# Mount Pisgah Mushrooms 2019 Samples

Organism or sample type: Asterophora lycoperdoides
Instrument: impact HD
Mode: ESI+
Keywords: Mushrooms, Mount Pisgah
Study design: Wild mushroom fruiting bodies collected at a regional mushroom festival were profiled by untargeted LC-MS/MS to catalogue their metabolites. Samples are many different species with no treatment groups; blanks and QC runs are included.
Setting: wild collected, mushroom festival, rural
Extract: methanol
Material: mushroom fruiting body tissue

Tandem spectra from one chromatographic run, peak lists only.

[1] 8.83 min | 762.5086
Mass = 163.9859 621.4866 762.5101 599.5051 719.4652 622.4892 120.9395 720.4687 600.5066 439.2154 623.4913 145.9732 263.2221 760.6134 759.5826 721.4699 101.0410 601.5113 639.4986 181.9971 164.9897 440.2176 457.2280
height = 100 69 60 43 36 30 30 18 17 8 6 5 5 4 4 4 4 3 3 3 3 3 3

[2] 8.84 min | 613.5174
Mass = 613.5170 461.3925 462.3948 313.2625 337.2638 314.2659 463.4014 123.0915 575.5037 610.4844 338.2661 264.2566 93.0390 335.2494 476.3181 283.2589 147.0928 151.1229
height = 100 59 20 8 8 3 3 2 2 2 2 1 1 1 1 1 1 1

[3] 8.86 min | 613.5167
Mass = 613.5164 461.3911 462.3943 463.3978 337.2617 313.2616 95.0572 121.0729
height = 100 54 15 3 3 3 2 1

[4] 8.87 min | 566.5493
Mass = 264.2535 265.2561 282.2648 252.2524 564.6066 310.3008 284.2798 253.2542 548.5237 563.4560 149.1082
height = 100 17 17 10 6 3 3 2 2 2 2

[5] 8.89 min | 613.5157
Mass = 613.5156 461.3907 462.3940 463.3947 611.5015
height = 100 55 16 2 1

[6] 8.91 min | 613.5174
Mass = 613.5167 461.3919 462.3919 463.3904 310.2984 282.2635 175.0900 475.3170 565.5665 137.1087 299.2903 93.0386 283.2493 327.3246 611.4060 611.4777 611.5236 151.0900 283.2802
height = 100 49 15 3 3 2 2 2 1 1 1 1 1 1 1 1 1 1 1

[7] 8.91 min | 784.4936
Mass = 784.4898 599.5042 600.5054 184.0522 575.5046 504.2427 439.2145 325.2010 167.9555 263.2215 185.9701 601.5058 781.5991 440.2245 647.4527 337.2655 782.5870 109.0728 741.4442 576.5114 350.2574 461.1991 597.4814 505.2364 482.2632 646.4532 135.0907 185.0568
height = 100 38 16 14 10 10 9 7 6 4 4 3 3 2 2 2 2 2 2 2 2 2 2 2 2 1 1 1

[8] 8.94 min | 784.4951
Mass = 784.4909 599.5043 184.0525 600.5048 439.2134 504.2423 575.5038 167.9564 325.2000 185.9706 263.2202 647.4636 576.5032 645.4438 601.5113 505.2413 781.5933 337.2652 741.4480 782.6018 597.4893 245.2117 185.0568 482.2643 781.4923 81.0379 440.2178 350.2614
height = 100 38 22 16 11 8 7 7 7 5 5 4 4 3 3 3 3 3 3 3 3 2 2 2 2 2 2 2

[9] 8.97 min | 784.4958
Mass = 784.4893 599.5019 184.0526 600.5063 325.1994 504.2414 439.2153 575.5024 167.9567 263.2213 337.2596 647.4659 781.5994 124.0585 782.5756 185.0537 601.5071 109.0734 597.4802 576.5039 326.2006 645.4419 350.2618 482.2588 123.0902 461.1992 598.4885 648.4639
height = 100 52 25 23 11 9 9 8 5 5 4 4 4 3 3 3 3 3 2 2 2 2 2 2 2 2 2 2

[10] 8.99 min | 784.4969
Mass = 784.4896 599.5037 184.0523 600.5054 575.5021 439.2164 504.2421 167.9579 325.2004 601.5093 185.9686 597.4910 647.4636 337.2635 263.2242 185.0545 781.6042 782.5822 350.2602 576.5041 245.2111 121.0754 461.1997 781.5658 135.0915 81.0385 95.0543 645.4543
height = 100 57 39 24 11 10 10 8 7 6 5 4 4 4 3 3 3 3 3 3 3 3 3 2 2 2 2 2

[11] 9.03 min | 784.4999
Mass = 784.4904 599.5027 184.0529 600.5068 575.5058 167.9577 325.1991 504.2398 647.4656 263.2224 439.2188 601.5132 597.4886 337.2660 185.0544 350.2582 648.4658 782.5872 185.9716 781.5872 186.0551 109.0719 576.5066 338.2709 137.1056 95.0546 123.0904 105.0407
height = 100 99 48 39 9 9 8 8 8 7 7 7 7 7 6 5 4 4 4 3 3 3 3 3 3 3 2 2

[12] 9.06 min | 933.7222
Mass = 933.7228 931.7026 637.4750 335.1257 653.4766 930.6938 638.4833 319.2133 654.4753 337.1014 335.2144 599.5056 929.6722 163.9883 763.5079 639.5019 877.7243 597.4921 762.5085 600.5249 876.7173 576.5001 332.1101 621.4751 640.4925 81.0378 301.2035 336.1336
height = 100 9 7 6 4 4 3 2 2 2 2 2 2 2 2 1 1 1 1 1 1 1 1 1 1 1 1 1

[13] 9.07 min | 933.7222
Mass = 933.7189 931.7084 637.4816 653.4741 335.1276 930.7025 599.4952 638.4853 654.4825 337.1085 319.2071 929.6934 335.2096 621.4863 576.4996 877.7210 575.5026 762.5078 651.4600 763.5283 639.4838 360.0928 336.2121 336.1163 362.0973 261.2109 931.8303 601.5220
height = 100 11 8 4 4 4 2 2 2 2 2 2 2 2 2 2 1 1 1 1 1 1 1 1 1 1 1 1

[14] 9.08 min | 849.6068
Mass = 849.6026 831.5966 832.5989 784.4907 184.0519 846.7231 847.6347 545.3225 847.6836 493.2852 785.4907 599.5038 477.2533 575.5023 750.5121 425.2274 251.0621 561.3544 817.5685 749.5008 519.3004 426.2287 681.4504 846.6533 846.5463 272.0860 613.3848 357.1552
height = 100 49 36 31 22 20 20 19 17 17 16 15 14 13 12 12 11 10 9 9 9 9 9 8 8 8 7 7

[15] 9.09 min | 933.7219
Mass = 933.7213 931.7012 637.4803 335.1247 653.4731 930.6891 575.5029 762.5068 335.2103 337.1064 638.4869 599.5049 929.6861 576.5010 332.1111 319.2085 651.4620 639.4829 336.1195 597.4865 654.4877 719.4647 163.9871 337.2656 600.5121 336.2141 635.4658 846.5703
height = 100 22 10 9 7 6 5 4 3 3 3 3 2 2 2 2 2 2 2 2 2 2 2 2 1 1 1 1

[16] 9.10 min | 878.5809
Mass = 575.5028 576.5044 279.0598 220.0189 577.5050 599.5024 875.7198 277.0813 188.0703 794.5397 600.5067 283.0053 878.5840 184.0529 304.0706 876.7248 263.2209 876.6636 239.2157 286.0542 206.0813 319.2142 573.4702 597.4548 842.5509 191.1602 843.5684 268.0432
height = 100 39 11 8 8 8 7 6 5 5 5 5 5 5 4 4 3 3 3 3 3 3 3 2 2 2 2 2

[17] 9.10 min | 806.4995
Mass = 207.9794 599.5006 806.4987 621.4863 622.4882 600.5078 208.9825 120.9382 575.4985 109.9943 191.1586 263.2209 804.6086 803.5924 245.2110 601.5056 137.1073 576.5052 184.0519 720.4719 209.0503 804.5556 597.4846 804.4929
height = 100 18 17 13 8 7 6 6 5 4 4 4 4 3 3 3 3 3 3 2 2 2 2 2

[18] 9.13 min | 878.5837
Mass = 575.5017 576.5047 279.0609 577.5101 220.0192 188.0719 794.5366 599.5013 304.0682 283.0056 268.0411 184.0555 286.0566 277.0827 263.2212 878.5776 239.2220 250.0323 795.5427 109.0717
height = 100 43 13 9 6 6 6 6 5 4 4 4 4 3 3 3 2 2 2 2

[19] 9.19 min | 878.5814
Mass = 575.5021 576.5056 577.5089 220.0197 304.0669 279.0607 188.0711 794.5399 599.5020 184.0527 283.0043 286.0547 878.5853 277.0812 795.5374 842.5604 95.0550 268.0433 263.2213 239.2206 152.0460 600.5029 280.0617
height = 100 42 11 6 5 5 5 5 4 4 4 4 3 3 3 3 3 3 3 2 2 2 2

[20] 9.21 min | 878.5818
Mass = 575.5016 576.5057 283.0052 577.5105 184.0520 599.5014 220.0194 304.0676 188.0716 279.0628 794.5355 286.0545 600.5074 239.2203 263.2216 206.0841 621.4861 878.5828 268.0425 123.0905
height = 100 34 30 11 7 7 6 4 4 4 4 3 3 3 3 3 3 3 2 2

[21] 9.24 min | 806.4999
Mass = 207.9794 599.5029 806.4993 621.4846 120.9389 600.5062 622.4893 208.9822 146.9579 804.5520 719.4614 804.4800
height = 100 18 18 12 8 7 5 4 4 3 3 2

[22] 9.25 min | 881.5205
Mass = 283.0054 881.5183 575.5034 599.5024 576.5061 284.0091 621.4836 600.5045 263.2225 285.0111 622.4903 184.0533 286.9787 577.5078 264.9923
height = 100 21 20 14 9 8 7 6 3 3 2 2 2 2 2

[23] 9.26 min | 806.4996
Mass = 207.9792 599.5018 806.5029 621.4860 600.5058 184.0533 120.9383 146.9578 804.5517 622.4898 719.4678 208.9820 597.4854 207.0344 547.4717 576.5029 745.4799 619.4642 746.4851 109.9939 226.9339 601.5096
height = 100 18 15 15 9 7 6 6 6 5 4 4 3 3 3 2 2 2 2 2 2 2

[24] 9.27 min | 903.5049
Mass = 903.5042 286.9775 599.5026 326.0509 601.5161 304.9887 900.5600 575.5032 784.4901 600.5061 290.0271 287.9812 184.0520 603.5328 307.0924 901.5701 785.5004 901.4880 333.0700 461.2012 602.5209 226.9319 337.2661 308.0403 597.4900 327.0534 695.4675 163.9855
height = 100 86 27 24 12 11 10 9 8 8 7 7 7 6 5 5 4 4 4 4 4 3 3 3 3 3 3 3

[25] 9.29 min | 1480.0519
Mass = 599.5027 600.5062 740.5244 741.5288 601.5098 742.5311
height = 100 40 27 13 8 3

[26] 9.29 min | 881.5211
Mass = 283.0056 575.5016 576.5063 881.5171 599.5034 184.0521 600.5071 284.0087 621.4838 311.0881 286.9768 577.5136 879.4993 188.0710 878.4930 622.4846 601.5070 794.5416 263.2217 878.5745 304.0651 220.0197 439.2152 550.5173
height = 100 54 24 23 18 10 10 7 7 7 5 4 4 4 4 4 3 3 2 2 2 2 2 2

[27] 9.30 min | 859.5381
Mass = 599.5032 600.5051 184.0528 283.0047 262.0337 601.5073 337.2612 597.4874 263.2215 575.5010 856.5076 284.0062 123.0909 95.0540 574.4831 338.2673 573.4855 133.0743 856.6768 857.5070 473.1552 598.4838 151.1241 857.6895 639.4949
height = 100 47 24 24 14 9 8 6 5 5 4 4 3 3 3 3 3 3 3 2 2 2 2 2 2

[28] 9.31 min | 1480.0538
Mass = 599.5029 600.5058 740.5253 741.5283 601.5090 742.5319 306.2678
height = 100 39 28 11 8 3 2

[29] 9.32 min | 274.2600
Mass = 274.2598 256.2473 106.0583 88.0459 102.0618 257.2550 254.2320 272.2440 230.2335 100.0467 230.1231 70.0334 215.1032 107.0614 203.1575 191.0592
height = 100 18 8 6 4 3 3 2 2 2 2 2 1 1 1 1

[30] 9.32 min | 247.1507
Mass = 124.0604 148.0637 125.0621 165.0922 83.0286 189.0923 107.0299 135.9437 206.1203 174.0698 228.2169 138.9546 137.9391 149.0659 136.9600 147.0631 145.9403 118.9520 216.1573 122.8880
height = 100 28 9 9 7 5 5 4 4 4 3 3 3 3 3 3 2 2 2 2
